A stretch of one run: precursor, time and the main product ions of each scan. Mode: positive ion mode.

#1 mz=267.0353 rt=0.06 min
(59.0325, 4); (61.0116, 5); (73.0474, 96); (75.0268, 3); (91.0578, 100); (93.0379, 3); (211.0272, 5); (219.8554, 6); (223.0278, 4); (225.0437, 7); (227.0220, 11); (229.0016, 35); (247.0132, 6); (249.0507, 2); (251.0045, 8); (252.9832, 24); (265.0197, 19); (267.0349, 20)

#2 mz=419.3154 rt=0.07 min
(57.0706, 48); (71.0862, 100); (84.0028, 6); (85.1016, 45); (125.8903, 7); (149.0234, 74); (291.7379, 7)

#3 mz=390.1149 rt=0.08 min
(117.8946, 3); (128.1712, 3); (266.9994, 6); (267.0340, 4); (269.0140, 8); (283.0303, 100); (283.0662, 3); (285.0114, 5); (285.0460, 59); (301.0412, 11); (358.6808, 3); (361.3830, 3)

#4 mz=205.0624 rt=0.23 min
(55.0185, 65); (105.0102, 2); (111.0208, 8); (121.0414, 2); (133.0413, 4); (149.0359, 6); (159.0570, 6); (187.0518, 57); (205.0624, 100)

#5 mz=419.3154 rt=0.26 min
(57.0706, 50); (63.9693, 5); (71.0862, 100); (85.1017, 50); (104.8935, 5); (149.0233, 70); (156.0573, 6); (167.0325, 6); (187.1747, 7); (271.3056, 6); (303.3221, 9)

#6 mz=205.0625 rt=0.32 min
(55.0185, 66); (105.0096, 1); (111.0207, 5); (121.0415, 2); (133.0414, 4); (149.0355, 5); (159.0569, 6); (187.0519, 58); (205.0625, 100)

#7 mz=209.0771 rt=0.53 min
(84.9602, 18); (92.9500, 7); (129.9549, 3); (134.9549, 6); (140.0556, 5); (152.9649, 8); (158.0662, 55); (166.8317, 2); (168.0513, 4); (176.0770, 31); (186.0611, 100); (190.9440, 18); (191.0465, 4); (198.9236, 4); (204.0715, 26); (209.0773, 3)

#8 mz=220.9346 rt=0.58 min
(73.0474, 16); (84.9600, 9); (90.9771, 100); (91.0578, 28)

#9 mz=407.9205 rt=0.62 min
(66.9324, 4); (217.8457, 20); (303.3415, 6); (354.8757, 8); (366.8331, 7); (372.8832, 100); (384.8433, 15); (390.8922, 15)

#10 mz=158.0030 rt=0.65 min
(63.0029, 3); (72.0813, 3); (78.9976, 14); (97.0081, 30); (106.9923, 36); (113.0600, 3); (125.0027, 100); (148.0185, 4)

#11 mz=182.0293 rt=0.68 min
(80.9456, 7); (98.9563, 3); (116.9664, 15); (130.9819, 21); (131.9532, 2); (144.9975, 16); (156.9975, 7); (159.0131, 100); (168.0136, 2); (175.0080, 5); (182.0289, 2)

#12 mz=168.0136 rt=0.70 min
(112.9719, 2); (116.9666, 10); (130.9819, 74); (142.9819, 4); (144.9976, 100); (153.9978, 2); (168.0136, 4)

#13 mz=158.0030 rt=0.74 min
(63.0029, 2); (72.0814, 4); (78.9976, 14); (97.0080, 31); (106.9923, 35); (113.0601, 3); (125.0027, 100); (148.0185, 5); (153.0342, 4)

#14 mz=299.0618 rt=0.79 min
(59.9791, 6); (91.0576, 7); (126.0541, 7); (168.8123, 6); (183.0675, 5); (224.0516, 9); (279.0453, 6); (281.0492, 8); (283.0299, 19); (299.0624, 100)

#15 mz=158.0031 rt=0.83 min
(63.0029, 3); (72.0815, 4); (78.9976, 13); (97.0080, 32); (106.9922, 35); (113.0599, 4); (125.0027, 100); (148.0187, 3); (153.0337, 2)

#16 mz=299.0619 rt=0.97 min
(146.8102, 4); (220.1725, 9); (281.0506, 8); (283.0294, 14); (293.0546, 4); (299.0617, 100)

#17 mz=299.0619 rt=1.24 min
(149.1278, 4); (266.9997, 7); (281.0505, 8); (283.0317, 20); (285.0283, 5); (299.0614, 100)

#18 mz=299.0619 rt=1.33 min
(103.0398, 9); (211.1099, 5); (220.1719, 14); (223.0633, 6); (235.0592, 5); (283.0305, 22); (299.0614, 100)

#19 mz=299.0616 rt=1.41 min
(55.8957, 5); (217.7705, 5); (256.8367, 6); (266.9991, 9); (283.0301, 26); (283.0775, 6); (285.0260, 8); (299.0620, 100)

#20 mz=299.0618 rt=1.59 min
(189.0537, 5); (219.8571, 16); (281.0526, 6); (283.0299, 23); (299.0616, 100)

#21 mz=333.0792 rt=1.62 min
(110.8717, 4); (122.1273, 4); (171.9717, 4); (219.1823, 17); (275.0740, 17); (315.0958, 6); (333.0760, 100)

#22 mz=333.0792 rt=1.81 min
(74.0972, 2); (143.0316, 2); (187.0561, 2); (196.8232, 1); (227.1103, 1); (275.0739, 14); (287.0926, 2); (302.9152, 2); (315.0947, 3); (333.0779, 100)

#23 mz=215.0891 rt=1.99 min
(72.0451, 3); (74.0970, 11); (97.1017, 4); (143.0855, 3); (151.0744, 3); (151.0873, 3); (155.0351, 4); (155.0840, 3); (167.0698, 4); (169.1018, 5); (173.0573, 3); (187.0757, 5); (215.0892, 100)

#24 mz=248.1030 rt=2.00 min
(56.0502, 12); (71.0610, 18); (72.0451, 9); (83.0608, 12); (94.0657, 8); (99.0557, 100); (99.0919, 9); (104.0498, 24); (120.0442, 14); (127.0503, 54); (147.0921, 21); (173.0950, 8); (200.0818, 15); (202.0992, 34); (220.1084, 39); (230.0919, 21); (230.1175, 11); (248.1006, 53)

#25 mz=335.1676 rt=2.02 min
(159.0800, 5); (171.0814, 5); (173.0957, 6); (175.0748, 6); (187.0723, 4); (197.0963, 4); (199.0761, 5); (201.0908, 6); (215.0700, 6); (231.0637, 5); (271.0971, 7); (299.1014, 5); (317.1161, 25); (335.1646, 100)

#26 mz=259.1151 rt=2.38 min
(114.0913, 14); (131.0850, 5); (143.0852, 8); (157.1013, 12); (169.1003, 9); (171.0811, 8); (185.0955, 12); (189.0541, 6); (189.0909, 10); (193.1572, 6); (198.0911, 19); (199.0753, 8); (200.1560, 5); (213.0908, 18); (213.1263, 5); (215.1176, 12); (231.1019, 6); (259.1133, 100)

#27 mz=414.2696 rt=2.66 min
(57.0705, 10); (72.8882, 4); (74.0970, 100); (95.0486, 6); (97.0289, 5); (187.1106, 5); (190.1077, 13); (259.1298, 6); (287.0942, 5); (287.1269, 6); (333.0955, 8); (361.1287, 6); (385.4751, 5); (397.1108, 4)

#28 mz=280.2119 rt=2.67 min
(57.0705, 12); (60.9183, 3); (74.0970, 100); (90.0826, 3); (138.1149, 3); (218.2438, 6); (218.2696, 13); (221.0813, 17); (234.1173, 3); (234.1503, 3); (244.0966, 3); (262.0754, 4); (262.1098, 6); (262.1812, 3)

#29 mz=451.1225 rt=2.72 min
(76.0190, 3); (118.9773, 3); (142.9381, 6); (166.0804, 3); (195.0613, 5); (225.0885, 4); (303.3074, 5); (331.1722, 34); (393.1721, 25); (404.8400, 4); (451.1192, 100)

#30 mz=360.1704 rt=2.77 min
(57.0706, 11); (74.0971, 100); (81.0704, 6); (97.0054, 8); (99.0807, 3); (149.0605, 4); (177.0675, 75); (191.0690, 3); (219.0657, 4); (221.1669, 7); (233.0808, 4); (261.1122, 3); (279.0885, 4); (279.1221, 3); (287.0805, 48); (289.1061, 3); (303.3361, 3); (342.1010, 4)

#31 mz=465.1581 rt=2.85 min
(74.0967, 5); (97.0284, 3); (145.0645, 2); (233.0476, 3); (261.0947, 15); (289.0936, 3); (303.3274, 4); (349.1479, 12); (365.2454, 3); (385.0908, 3); (385.1441, 60); (407.1525, 53); (465.1553, 100)

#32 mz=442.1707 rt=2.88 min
(57.0707, 8); (74.0970, 100); (89.9204, 5); (358.7420, 6); (394.8860, 6); (442.1716, 7)

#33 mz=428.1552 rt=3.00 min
(50.9029, 6); (57.0706, 9); (69.0343, 7); (74.0971, 100); (94.8883, 5); (111.0435, 8); (137.0596, 7); (211.1133, 8); (213.0903, 6); (221.1883, 6); (229.0857, 6); (229.1250, 7); (247.1330, 6); (303.3247, 9); (328.1220, 7); (347.1097, 13); (410.1369, 10)

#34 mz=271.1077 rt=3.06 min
(87.0444, 15); (109.0657, 4); (119.0860, 4); (121.0652, 3); (159.0808, 3); (168.0680, 31); (169.1016, 4); (181.1018, 3); (189.0916, 3); (197.0967, 5); (209.1093, 3); (211.1131, 3); (225.1027, 4); (225.1277, 4); (243.1037, 4); (254.1049, 100); (254.1355, 5); (271.1113, 54)

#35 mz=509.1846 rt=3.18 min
(74.0969, 6); (100.0696, 3); (138.0262, 3); (220.9411, 3); (220.9623, 6); (260.2612, 3); (314.7047, 3); (376.1605, 3); (393.1711, 6); (429.1706, 100); (451.1792, 18); (498.7718, 3); (509.1841, 41)

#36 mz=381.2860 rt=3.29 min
(57.0705, 10); (74.0970, 100); (95.0494, 3); (152.1068, 6); (159.0802, 4); (173.0962, 4); (178.1226, 5); (179.1182, 32); (185.0958, 4); (201.0911, 4); (205.1338, 64); (215.1062, 4); (220.0747, 4); (223.1441, 18); (227.1062, 3); (317.1023, 4); (317.1380, 3); (363.1039, 4)

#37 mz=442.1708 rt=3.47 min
(57.0705, 14); (74.0970, 100); (83.0499, 5); (89.9189, 5); (95.0498, 5); (185.0969, 5); (189.0911, 5); (220.0679, 15); (223.1148, 5); (256.1931, 5)

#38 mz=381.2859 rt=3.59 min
(57.0706, 9); (74.0970, 100); (99.0443, 5); (152.1071, 6); (175.0755, 4); (178.1229, 7); (179.1180, 30); (189.0909, 4); (201.0916, 4); (205.1336, 52); (213.0910, 4); (215.1065, 4); (220.9965, 3); (223.1439, 21); (229.1222, 4); (257.1182, 4); (271.1318, 4); (317.1385, 4)

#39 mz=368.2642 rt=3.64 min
(57.0705, 11); (74.0970, 100); (103.0395, 12); (287.1285, 2); (304.1204, 2); (333.1329, 3)

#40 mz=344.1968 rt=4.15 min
(57.0706, 10); (69.0341, 4); (74.0970, 100); (105.0704, 4); (126.9295, 3); (180.0812, 21); (210.0911, 27); (217.1218, 6); (245.1171, 5); (253.0971, 10); (254.0817, 29); (263.1263, 8); (280.0993, 4); (289.7525, 4); (298.1084, 5); (309.1324, 4); (326.1023, 6); (326.1410, 4)

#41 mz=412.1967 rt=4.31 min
(57.0706, 15); (69.0702, 4); (74.0970, 100); (173.0970, 5); (180.0147, 4); (257.1165, 5); (275.1243, 4); (303.1222, 6); (303.3383, 6); (316.2117, 5); (331.1162, 6); (349.1243, 7); (349.1679, 7); (359.1486, 8); (377.1198, 10)

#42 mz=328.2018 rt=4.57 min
(57.0707, 8); (62.9578, 3); (74.0970, 75); (109.1016, 4); (123.0821, 4); (159.1163, 5); (173.1329, 4); (192.0800, 9); (194.0965, 73); (201.1656, 3); (222.8328, 7); (226.0876, 4); (237.1020, 100); (264.0721, 4); (265.1044, 3); (275.1299, 4); (282.1198, 4); (310.1498, 6)

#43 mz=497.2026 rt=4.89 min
(60.9262, 6); (74.0972, 32); (135.0807, 7); (137.0951, 6); (144.9928, 14); (165.0919, 6); (199.0935, 7); (261.1301, 8); (277.0711, 21); (303.3209, 12); (303.3562, 7); (321.0977, 86); (365.1236, 100); (375.1970, 9); (383.1326, 27); (497.2030, 14)

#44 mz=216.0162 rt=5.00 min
(54.0025, 1); (165.0118, 18); (166.0195, 38); (216.0163, 100)

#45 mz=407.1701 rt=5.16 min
(74.0970, 3); (81.0702, 3); (97.0655, 3); (107.0860, 3); (109.0648, 3); (119.0860, 4); (135.0807, 4); (173.0961, 4); (221.8261, 3); (255.1384, 3); (258.0309, 14); (286.0264, 100); (315.1563, 3); (318.0520, 29); (343.1174, 3); (346.0840, 7); (364.0924, 6); (407.1729, 4)

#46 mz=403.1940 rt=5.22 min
(273.1668, 11); (331.1266, 2); (331.1726, 100); (345.1861, 4); (403.1915, 64)

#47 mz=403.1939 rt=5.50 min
(74.0970, 3); (81.0704, 2); (93.0700, 2); (95.0861, 3); (97.0645, 3); (109.0648, 3); (119.0861, 2); (135.0807, 2); (175.0746, 3); (187.1108, 2); (219.1346, 2); (219.1601, 4); (231.0837, 6); (273.1684, 10); (331.1717, 100); (331.2101, 26); (345.1873, 4); (385.1658, 2)

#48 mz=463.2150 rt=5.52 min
(187.0575, 48); (213.0730, 6); (229.1410, 100); (231.0834, 19); (255.1570, 20); (313.1420, 3); (417.0806, 2)

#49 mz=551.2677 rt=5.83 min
(74.0970, 6); (77.9025, 3); (119.0861, 3); (135.0804, 4); (148.1878, 3); (217.1044, 5); (229.1412, 17); (231.0834, 16); (257.0988, 3); (273.1671, 28); (275.1100, 100); (299.1821, 3); (301.1251, 18); (319.1360, 3); (382.1282, 3); (535.3872, 3)

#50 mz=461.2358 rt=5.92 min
(74.0971, 6); (95.0861, 4); (97.0652, 3); (119.0854, 3); (125.0612, 4); (131.0854, 3); (137.0593, 3); (159.1168, 4); (173.0960, 3); (175.1120, 3); (210.7581, 4); (221.0933, 3); (305.8166, 3); (331.2076, 17); (347.1974, 3); (389.2146, 100); (403.2320, 8); (461.2307, 67)

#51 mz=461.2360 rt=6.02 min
(74.0969, 6); (89.0601, 4); (93.0699, 3); (123.0816, 3); (149.0970, 3); (185.0955, 4); (218.9305, 7); (218.9557, 6); (243.1370, 4); (291.1358, 3); (303.3382, 3); (331.2091, 32); (389.2144, 100); (397.6906, 3); (403.2340, 15); (415.2220, 3); (443.2218, 4); (461.2312, 93)

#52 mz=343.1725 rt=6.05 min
(74.0968, 8); (95.0857, 9); (105.0700, 8); (107.0859, 12); (119.0854, 9); (123.0109, 9); (131.0855, 8); (143.0859, 7); (171.1162, 8); (185.0962, 9); (211.1120, 10); (279.1385, 8); (283.1330, 8); (283.1699, 8); (297.1111, 10); (297.1474, 14); (325.1452, 19); (343.1727, 100)

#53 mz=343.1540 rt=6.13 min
(147.0442, 73); (161.0595, 14); (235.1110, 8); (237.1271, 15); (239.1063, 9); (251.1420, 9); (253.1217, 7); (255.1375, 10); (265.1236, 7); (269.1523, 9); (279.1383, 18); (281.1171, 21); (297.1131, 8); (297.1482, 13); (299.1273, 13); (307.1326, 11); (325.1444, 23); (343.1519, 100)

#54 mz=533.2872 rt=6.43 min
(57.0706, 4); (74.0971, 39); (199.0877, 9); (282.1242, 2); (443.1743, 3); (460.1981, 38); (461.1818, 100)

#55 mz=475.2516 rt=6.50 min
(74.0968, 6); (283.1350, 5); (303.3259, 6); (331.2088, 100); (392.1032, 5); (403.2303, 100); (475.2488, 72)

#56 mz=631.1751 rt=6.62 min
(62.0809, 3); (74.0966, 3); (217.2107, 22); (303.3297, 5); (485.1140, 11); (486.1640, 14); (499.1316, 16); (500.1389, 12); (513.1481, 4); (514.1501, 8); (515.1621, 6); (555.4863, 4); (587.0800, 4); (587.1847, 100)

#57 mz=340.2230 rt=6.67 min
(56.0501, 9); (57.0706, 13); (74.0970, 100); (92.0501, 4); (116.0709, 3); (147.0914, 3); (235.1079, 35)

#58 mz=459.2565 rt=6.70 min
(55.0649, 5); (74.0972, 11); (117.9914, 5); (127.0383, 5); (145.1015, 6); (220.0973, 5); (303.3293, 9); (387.2358, 100); (406.0321, 5); (411.8007, 5); (459.2586, 56)

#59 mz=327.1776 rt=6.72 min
(74.0967, 6); (81.0703, 6); (95.0858, 6); (98.9845, 10); (105.0702, 6); (112.8694, 6); (159.1165, 6); (197.0970, 6); (221.0756, 10); (221.1331, 6); (225.1266, 6); (267.1376, 7); (269.1731, 6); (281.1176, 8); (281.1542, 9); (281.1875, 7); (309.1494, 7); (327.1796, 100)

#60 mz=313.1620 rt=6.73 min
(93.0704, 2); (95.0857, 3); (159.1164, 3); (211.1113, 2); (215.1058, 2); (218.0986, 2); (218.1247, 5); (225.1327, 3); (225.1597, 100); (229.1209, 2); (241.1532, 2); (267.1382, 4); (267.1742, 4); (267.2058, 5); (285.1506, 2); (295.1364, 3); (295.2016, 78); (313.1613, 39)

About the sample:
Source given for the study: environmental samples
Instrument: Q Exactive HF
Preparation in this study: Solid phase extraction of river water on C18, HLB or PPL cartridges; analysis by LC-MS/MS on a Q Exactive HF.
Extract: HLB solid phase extraction
Material: river water dissolved organic matter
Data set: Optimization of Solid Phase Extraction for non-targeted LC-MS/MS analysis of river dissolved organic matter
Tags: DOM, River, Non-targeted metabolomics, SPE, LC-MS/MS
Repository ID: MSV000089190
